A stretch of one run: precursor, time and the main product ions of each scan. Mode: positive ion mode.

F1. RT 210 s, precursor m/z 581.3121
102.053:25 127.096:15 145.114:13 157.136:23 169.137:18 173.089:17 197.130:16 210.048:15 215.138:100 225.119:28 229.118:14 230.139:15 235.116:13 243.135:28 244.104:13 244.133:29 247.144:16 250.124:14 277.118:15 279.166:13 286.139:20 286.174:17 308.155:18 326.174:31 327.172:14 344.177:20 357.173:16 379.194:43 397.203:35 415.217:16 500.317:14 510.300:17 563.285:55 564.290:36 566.290:16 578.272:14

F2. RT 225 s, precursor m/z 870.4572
104.063:9 132.099:16 173.131:9 231.167:11 243.135:13 262.060:9 272.160:9 286.172:9 287.135:12 300.046:9 344.140:9 367.002:9 398.163:43 399.153:11 497.238:19 498.234:16 499.243:11 501.361:8 511.247:13 521.180:10 524.217:9 557.283:9 610.305:12 622.283:24 626.263:18 628.331:100 629.333:44 640.296:29 641.306:16 693.361:9 724.818:9 739.363:45 740.374:13 744.879:9 862.892:9 870.451:54

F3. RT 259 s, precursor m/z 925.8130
86.101:10 131.939:13 176.126:10 188.080:12 213.163:11 229.177:10 230.148:10 233.147:11 258.149:15 269.158:11 284.164:12 284.188:11 302.312:11 304.175:12 357.133:12 457.260:11 467.334:10 480.272:14 481.291:14 515.294:11 538.287:11 562.306:13 576.235:10 648.449:13 664.282:18 667.857:11 799.399:13 883.231:11 895.663:11 895.865:11 898.896:10 922.006:100 922.495:13 923.002:45 923.017:15 924.020:27

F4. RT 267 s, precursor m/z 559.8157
86.100:36 105.106:30 111.013:30 120.079:50 130.063:54 136.073:31 147.076:81 156.078:33 167.078:32 192.851:30 199.182:84 213.158:63 227.174:74 248.124:100 256.141:51 260.200:30 263.140:42 284.139:41 312.229:33 317.188:35 326.242:36 329.133:32 352.162:35 363.206:31 367.177:30 371.161:31 385.179:50 417.503:33 426.318:37 435.209:35 489.309:59 491.722:30 498.283:35 513.237:66 531.258:55 532.254:32

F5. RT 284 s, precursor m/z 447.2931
64.026:16 123.034:13 132.078:13 133.108:13 136.074:18 140.115:13 149.017:14 154.053:12 154.107:15 157.093:16 173.136:14 177.124:12 199.182:15 201.122:14 204.142:14 211.148:31 221.015:12 228.943:13 233.085:13 234.157:12 243.125:13 246.115:12 247.095:12 267.137:16 280.221:14 291.150:14 302.115:15 304.227:12 309.142:12 319.158:14 321.211:14 371.252:13 395.292:14 398.262:13 407.121:14 447.291:100

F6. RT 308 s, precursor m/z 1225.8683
182.082:7 263.007:9 275.202:9 277.104:9 287.892:9 355.263:33 355.341:9 356.265:31 371.252:9 372.268:8 372.743:8 373.274:100 373.332:10 374.277:30 375.292:8 389.276:8 391.283:50 392.292:14 407.278:11 409.295:17 409.342:7 410.295:17 432.278:10 500.750:7 513.274:7 529.281:8 614.405:8 639.575:8 749.855:8 799.558:8 800.566:8 813.335:8 817.584:39 817.684:9 818.584:37 1201.689:9

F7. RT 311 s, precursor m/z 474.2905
110.075:8 118.082:10 129.064:8 131.089:9 149.068:9 163.154:9 175.114:9 185.128:8 196.138:9 209.162:8 224.117:10 231.137:8 243.756:8 249.186:9 272.898:8 299.134:8 299.202:9 331.213:8 337.257:9 353.242:11 355.264:20 366.815:13 373.271:25 374.285:11 411.221:13 429.226:11 431.275:100 431.347:15 432.280:28 437.267:9 445.222:12 447.238:16 449.274:10 454.302:8 465.259:29 466.251:12

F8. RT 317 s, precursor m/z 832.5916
129.114:8 271.169:9 353.249:30 354.250:13 355.262:33 371.258:26 372.257:9 373.271:40 374.279:10 389.267:56 390.271:29 391.283:28 407.281:45 408.273:12 409.295:9 424.309:23 425.301:13 426.320:23 427.242:27 427.335:10 428.232:8 429.140:8 429.262:100 430.269:10 431.274:19 441.188:15 447.275:13 549.059:8 596.398:8 622.403:9 624.919:7 632.409:56 632.912:30 633.411:10 661.927:7 727.372:8

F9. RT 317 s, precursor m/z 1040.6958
355.291:18 373.262:11 392.290:18 455.341:11 597.023:13 622.406:11 631.906:29 632.166:12 632.409:100 632.586:11 632.696:11 632.913:60 633.417:59 633.909:33 634.007:11 634.410:19 634.818:14 635.188:11 638.238:11 652.928:10 657.633:14 690.385:11 766.027:15 792.266:11 809.525:13 813.761:10 817.553:11 835.032:12 835.530:12 836.548:30 837.046:22 837.556:21 838.030:12 838.561:11 861.262:11 1037.506:11

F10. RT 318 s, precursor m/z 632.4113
109.107:9 137.095:10 157.102:10 171.076:11 201.128:18 213.154:9 221.154:9 222.109:10 223.125:12 227.060:11 253.092:8 337.257:13 353.248:10 355.267:28 358.272:11 373.271:17 374.268:9 410.758:9 414.736:13 419.250:9 421.345:10 431.275:23 432.281:10 437.283:10 438.752:11 445.204:10 447.243:10 575.313:13 606.386:11 613.877:13 614.388:9 614.910:12 615.390:9 620.005:9 630.378:13 632.409:100

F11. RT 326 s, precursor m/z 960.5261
141.019:9 145.050:11 159.030:11 163.058:32 163.147:14 171.061:8 177.042:10 177.161:9 203.175:11 203.199:8 207.173:18 221.184:9 222.193:8 233.190:12 314.692:8 321.086:18 325.112:16 339.088:16 340.093:13 373.174:9 383.340:16 405.353:16 406.356:15 411.353:9 423.363:84 424.366:40 429.260:14 441.371:100 442.374:38 443.376:13 581.390:8 599.399:25 600.400:17 617.403:13 618.403:9 635.421:12

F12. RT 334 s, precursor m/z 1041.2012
159.094:8 355.258:17 355.302:8 373.269:28 391.289:9 599.401:10 623.401:13 631.291:8 631.410:10 631.582:7 632.412:79 632.917:81 633.412:58 633.917:23 634.399:10 634.918:7 635.319:8 799.556:11 817.583:100 818.588:51 819.578:13 836.563:22 837.053:20 837.555:13 838.045:9 838.549:13 838.589:10 839.056:8 839.536:9 846.387:7 855.531:77 856.438:8 856.530:44 857.547:10 874.495:7 960.732:7

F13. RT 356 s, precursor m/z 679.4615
86.096:10 118.091:12 140.110:15 151.080:11 156.983:13 173.139:13 176.942:13 197.100:11 213.125:12 216.874:10 244.185:11 249.020:12 258.124:11 266.922:14 285.134:11 286.158:14 325.124:11 339.095:15 347.215:12 355.262:12 367.204:16 432.013:12 442.283:15 450.152:11 451.186:13 481.745:15 485.314:12 544.124:11 547.774:10 548.952:13 551.069:11 552.194:11 582.302:11 589.312:12 672.392:11 679.463:100

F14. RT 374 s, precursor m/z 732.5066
117.093:8 119.043:5 129.100:5 148.036:5 157.100:5 157.135:5 176.137:5 184.073:8 186.016:5 201.125:5 220.938:4 223.165:5 233.169:6 282.279:5 300.142:5 300.288:11 301.288:5 317.236:4 318.299:100 319.303:33 321.100:6 349.258:4 371.237:5 379.122:5 412.170:5 415.227:4 417.230:4 423.212:5 434.039:5 437.193:21 438.229:5 473.175:5 533.671:4 560.492:6 627.855:4 637.385:5

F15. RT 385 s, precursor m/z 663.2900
119.084:6 121.100:6 131.084:6 133.099:7 155.010:26 156.010:5 159.089:7 173.018:6 185.131:6 211.033:7 229.041:7 247.056:9 260.104:7 263.232:8 286.989:6 302.243:7 308.118:6 309.010:7 311.260:6 337.272:100 338.278:20 351.326:6 357.276:19 388.162:6 401.068:6 415.280:6 457.302:6 478.286:7 495.360:6 516.313:6 533.244:7 544.160:6 550.643:6 617.177:7 618.174:6 645.056:6

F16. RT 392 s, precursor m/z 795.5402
49.074:12 84.046:14 130.993:12 132.973:9 150.082:10 176.154:12 177.087:9 180.102:9 184.072:9 184.094:10 197.119:12 200.024:11 223.165:10 262.111:10 282.301:11 295.135:10 304.143:10 337.230:12 361.168:10 365.206:10 366.232:10 385.280:9 470.472:9 475.304:13 509.206:11 549.291:11 594.291:10 609.198:11 611.196:10 623.112:10 683.024:11 703.995:10 743.419:13 749.267:10 791.600:15 795.542:100

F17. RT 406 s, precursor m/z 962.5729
86.100:9 104.108:6 132.101:7 147.077:6 184.074:6 213.157:6 216.062:12 218.069:6 248.907:6 283.280:6 313.272:51 313.315:11 314.278:16 315.281:7 337.282:7 350.947:5 368.431:6 376.036:6 384.108:6 393.238:16 411.238:6 436.280:41 437.289:19 454.294:100 455.293:33 456.290:14 477.357:6 479.405:5 486.245:6 496.343:34 497.349:14 504.325:11 508.344:7 518.318:24 519.323:11 776.384:6

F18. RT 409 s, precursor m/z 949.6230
104.107:8 184.075:11 496.340:100 497.342:33 498.342:6 518.323:6

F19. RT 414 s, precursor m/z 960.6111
155.011:7 308.299:5 339.291:34 340.291:7 419.248:6 462.297:22 463.302:5 480.307:100 481.310:31 482.312:7 518.322:5

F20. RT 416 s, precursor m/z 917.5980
104.111:5 136.076:4 155.014:5 271.937:4 284.291:8 293.808:5 308.294:5 339.289:44 339.710:5 340.294:10 393.002:4 395.248:6 419.256:13 422.296:4 438.153:5 438.297:60 439.297:10 462.300:18 480.309:100 480.398:5 481.309:27 482.240:5 482.309:9 522.356:8 544.346:6

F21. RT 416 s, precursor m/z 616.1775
71.895:9 87.043:7 87.059:7 99.091:9 101.064:9 104.108:15 105.067:9 109.103:8 111.064:8 123.045:9 129.101:8 151.072:7 167.175:8 184.069:9 223.130:7 272.107:7 275.231:7 277.089:7 308.942:8 437.263:9 475.221:15 485.257:8 494.228:7 495.201:7 498.165:7 526.336:7 555.178:7 556.086:10 557.170:55 557.273:9 558.167:38 559.163:11 598.510:7 601.143:7 614.180:7 616.175:100

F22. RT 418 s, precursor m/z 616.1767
104.109:10 130.087:11 135.111:11 152.142:7 167.042:14 181.075:7 184.223:9 186.920:8 188.085:9 219.204:9 221.050:8 279.230:8 321.339:10 326.228:8 343.034:9 434.296:8 436.208:7 485.084:9 485.256:8 486.275:7 495.361:9 498.147:7 505.343:7 505.709:9 512.275:10 543.215:8 555.188:7 557.163:72 558.167:24 559.185:10 559.250:13 575.333:9 584.322:10 602.378:7 614.173:11 616.173:100

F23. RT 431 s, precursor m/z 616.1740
120.082:10 129.105:9 200.035:7 201.125:8 227.123:11 242.281:8 242.916:8 251.123:9 258.094:7 277.088:7 280.846:8 287.195:9 290.916:11 293.141:11 298.982:8 316.182:9 320.230:7 321.241:12 322.234:8 343.126:8 409.298:8 413.006:8 434.325:8 440.290:7 481.339:8 482.272:10 502.304:9 503.218:10 508.256:11 509.381:9 515.217:8 543.143:11 557.158:35 558.156:11 614.174:16 616.177:100

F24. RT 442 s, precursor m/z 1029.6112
175.109:11 184.073:13 270.141:10 341.306:23 421.272:16 443.259:18 461.291:10 464.316:25 465.313:12 482.328:58 486.995:11 504.304:79 505.310:31 506.308:13 506.340:10 508.300:10 508.974:13 524.370:17 524.445:12 526.307:14 526.368:11 539.210:11 546.352:23 547.354:34 548.296:100 548.351:10 549.295:52 550.299:25 551.885:10 570.281:10 603.389:10 897.483:11 957.593:11 960.541:12 1005.443:12 1008.603:10

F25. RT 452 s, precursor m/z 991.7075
104.106:6 184.073:5 524.370:100 525.372:36 546.354:14 547.354:4

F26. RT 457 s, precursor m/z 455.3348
67.012:11 85.031:20 115.037:21 130.089:12 133.097:11 135.118:13 135.986:13 153.915:12 159.150:16 165.090:10 173.139:12 177.159:15 180.984:12 189.186:14 200.863:9 202.170:10 203.135:10 203.186:14 207.109:12 224.990:15 225.165:11 227.174:10 243.210:14 252.119:16 267.098:16 270.968:10 301.224:11 311.029:12 326.951:10 356.004:14 368.286:16 384.116:15 409.185:13 411.783:11 453.274:11 455.335:100

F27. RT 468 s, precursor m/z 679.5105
109.101:4 129.073:5 133.108:4 167.108:5 228.107:5 242.120:4 283.966:5 308.915:5 318.331:5 341.174:4 341.306:4 348.241:5 349.157:5 350.329:6 351.249:100 352.162:4 352.253:27 352.312:5 353.255:9 354.269:5 358.141:5 361.988:6 385.182:9 477.235:10 540.355:5 561.443:4 595.213:6 677.115:5 677.400:5 677.503:4

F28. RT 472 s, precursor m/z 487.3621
95.061:8 95.084:5 97.099:9 97.130:16 128.072:6 137.133:8 146.023:8 165.090:4 175.143:10 211.156:6 256.217:9 267.150:7 277.029:7 293.168:6 305.174:6 311.180:7 313.273:9 322.284:5 340.286:7 365.286:8 370.204:5 371.318:5 377.174:6 385.212:7 404.159:7 425.030:8 447.277:10 453.265:9 468.358:7 485.365:6 487.359:100

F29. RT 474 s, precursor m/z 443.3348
81.068:9 93.077:6 96.089:9 99.081:6 110.069:5 114.088:9 135.120:8 145.098:7 147.053:7 150.948:6 176.988:10 186.970:9 201.041:8 203.957:6 213.056:9 219.204:7 233.185:6 255.229:6 289.139:6 311.183:8 312.180:3 313.270:4 356.886:11 359.218:5 367.196:7 385.118:6 404.295:8 424.195:4 441.300:13 443.336:100

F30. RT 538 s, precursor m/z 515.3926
95.084:10 97.105:15 99.115:8 131.105:9 137.131:9 171.120:11 181.163:8 186.076:12 189.068:11 200.086:12 207.000:11 239.241:9 240.234:11 251.965:9 256.937:10 257.253:16 261.109:16 275.278:8 277.260:9 291.225:9 293.202:9 296.020:9 311.287:10 339.359:9 341.306:10 358.284:10 363.166:10 397.318:11 413.123:8 419.340:11 422.808:11 443.383:15 469.340:8 512.536:9 513.329:9 515.392:100

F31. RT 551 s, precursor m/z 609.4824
104.109:9 184.073:27 185.076:6 327.227:100 328.229:31 424.388:5 606.443:7 606.527:4 607.453:6

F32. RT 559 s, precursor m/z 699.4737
104.108:15 109.099:12 116.992:9 128.897:10 131.027:10 157.102:9 162.911:9 175.132:12 178.086:12 184.074:100 203.129:11 205.087:11 233.181:8 272.134:12 273.178:10 313.199:12 338.330:11 349.243:8 357.269:8 365.244:12 385.227:10 387.157:10 409.177:10 425.362:8 472.868:8 524.285:9 561.509:9 561.594:9 562.211:9 581.309:9 656.247:11 659.229:11 697.014:11 697.355:10 697.528:9 699.475:23

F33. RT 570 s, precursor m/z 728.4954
109.032:14 117.090:33 157.102:12 175.136:33 184.074:65 186.120:25 200.128:11 203.180:10 227.873:10 233.178:22 244.175:10 265.084:14 276.063:12 331.205:12 367.344:10 373.269:12 394.134:14 400.275:11 403.287:11 504.815:11 563.374:16 567.336:12 585.415:11 586.411:15 586.526:12 587.536:15 595.130:12 633.076:12 666.501:11 685.436:100 686.438:69 687.442:23 688.438:15 725.491:12 726.545:13 728.500:22

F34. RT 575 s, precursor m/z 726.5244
117.093:7 155.098:5 184.075:13 185.091:5 195.149:8 200.117:6 215.143:8 266.864:6 313.713:5 339.282:6 344.014:5 359.258:6 361.275:8 362.272:5 366.316:5 481.261:6 545.418:6 556.312:5 570.528:5 570.627:5 586.534:8 609.763:5 620.090:6 640.385:7 664.459:8 684.267:7 684.496:6 685.318:6 685.433:100 685.502:11 686.441:52 686.516:5 687.443:18 692.142:6 722.591:11 725.010:6

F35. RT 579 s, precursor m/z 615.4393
87.045:11 103.054:10 135.120:12 138.054:21 145.042:8 149.138:10 156.048:11 161.127:9 203.114:12 203.151:11 215.021:9 240.200:10 253.054:9 258.916:8 261.253:8 282.979:9 283.263:10 290.085:8 309.267:12 311.333:8 329.161:9 345.970:8 387.235:13 397.377:9 398.388:9 405.293:9 422.884:12 434.271:9 451.320:11 478.317:9 523.388:9 558.150:19 573.370:9 612.922:9 613.419:12 615.440:100

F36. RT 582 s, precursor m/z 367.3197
64.972:10 83.083:16 119.087:28 170.007:18 175.148:18 183.186:12 184.168:19 198.050:18 233.249:23 271.050:10 278.148:16 280.301:18 294.262:19 307.272:16 324.323:100 324.389:16 325.331:17 329.342:10 349.329:22 350.195:18 350.333:13 367.319:44

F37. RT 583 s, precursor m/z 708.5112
184.072:10 367.318:100 368.322:17 495.266:7 551.331:9 607.391:11 608.389:6 663.455:9 664.450:6

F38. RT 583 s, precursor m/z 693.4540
147.118:15 157.120:15 182.203:14 183.100:18 189.109:15 193.826:15 211.087:24 212.098:20 227.133:13 229.161:15 236.200:15 255.222:13 257.099:14 259.127:20 280.124:13 332.180:14 338.824:14 347.315:18 367.317:30 368.321:16 395.229:16 429.176:16 439.203:13 439.386:14 446.276:18 474.335:14 495.264:15 506.358:16 551.329:17 593.058:14 597.500:13 607.390:14 657.379:16 673.521:15 690.595:15 693.457:100

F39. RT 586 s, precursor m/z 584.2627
100.111:7 102.041:8 106.967:10 109.107:9 133.098:17 135.120:10 147.113:7 149.099:9 170.152:8 173.128:8 203.140:8 221.148:8 223.165:7 227.117:11 230.120:9 233.172:8 239.144:8 242.289:7 243.148:7 268.112:7 269.112:8 286.129:19 288.139:8 295.104:8 297.122:7 299.138:100 299.185:13 300.144:19 301.152:10 327.194:7 365.255:7 451.252:8 503.387:8 570.415:8 582.362:8 584.268:10

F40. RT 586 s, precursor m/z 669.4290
87.045:25 89.057:15 145.083:11 159.142:14 184.985:11 200.122:11 203.127:34 233.109:13 258.858:12 261.163:19 287.181:11 297.270:11 319.217:14 322.241:11 323.215:13 330.204:11 359.206:12 398.273:13 415.915:14 455.167:11 465.213:12 496.260:13 586.992:11 608.403:12 610.877:13 621.431:13 633.321:13 648.114:11 665.462:15 666.449:18 666.508:14 666.655:11 667.266:11 667.382:12 667.522:14 669.430:100

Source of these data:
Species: Mus musculus
Acquired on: maXis
Sex: female
Health: healthy
Extract: ethanol-water (9:1)
Method: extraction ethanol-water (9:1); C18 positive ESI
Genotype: specific pathogen free
Data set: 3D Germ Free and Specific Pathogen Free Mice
